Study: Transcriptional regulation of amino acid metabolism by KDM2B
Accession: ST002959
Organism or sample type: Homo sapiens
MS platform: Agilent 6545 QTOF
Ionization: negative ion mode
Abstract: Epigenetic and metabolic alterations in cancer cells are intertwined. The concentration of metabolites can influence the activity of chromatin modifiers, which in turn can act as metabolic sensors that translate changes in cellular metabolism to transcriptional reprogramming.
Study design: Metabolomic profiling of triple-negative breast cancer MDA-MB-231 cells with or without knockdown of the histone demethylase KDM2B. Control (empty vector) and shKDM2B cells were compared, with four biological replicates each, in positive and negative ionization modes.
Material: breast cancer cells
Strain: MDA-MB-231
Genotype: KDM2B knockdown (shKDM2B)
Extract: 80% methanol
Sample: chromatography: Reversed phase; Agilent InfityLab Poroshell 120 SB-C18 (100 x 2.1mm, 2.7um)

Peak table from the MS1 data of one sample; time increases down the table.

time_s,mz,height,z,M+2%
71,435.719,8.3e4,-,-
71,704.530,2.9e5,-,-
71,702.533,2.8e5,-,-
71,557.636,2.7e5,-,-
71,385.716,2.6e5,-,-
71,571.605,2.3e5,-,-
71,535.645,2.0e5,-,-
71,858.419,2.0e5,-,-
71,517.777,2.0e5,-,-
71,496.808,1.9e5,-,-
71,119.945,1.9e5,-,-
71,395.733,1.8e5,-,-
71,339.771,1.7e5,-,-
71,449.869,1.7e5,-,-
71,555.638,1.6e5,-,-
71,297.883,1.6e5,-,-
71,425.712,1.5e5,-,-
71,424.718,1.5e5,-,-
71,447.708,1.1e5,-,-
71,376.737,1.1e5,-,-
72,183.035,3.1e5,-,-
72,401.748,2.8e5,-,-
72,335.950,2.7e5,-,-
72,459.819,2.6e5,-,-
72,239.924,2.5e5,-,-
72,176.008,2.4e5,-,-
72,299.880,1.9e5,-,-
72,437.715,1.8e5,-,-
72,241.921,1.8e5,-,-
72,436.717,1.3e5,-,-
73,461.862,3.1e5,-,-
73,230.858,3.1e5,-,-
73,532.697,2.9e5,-,-
73,521.818,2.8e5,-,-
73,183.962,2.8e5,-,-
73,321.918,2.8e5,-,-
73,397.949,2.6e5,-,-
73,382.935,2.5e5,-,-
73,511.871,2.5e5,-,-
73,277.991,2.4e5,-,-
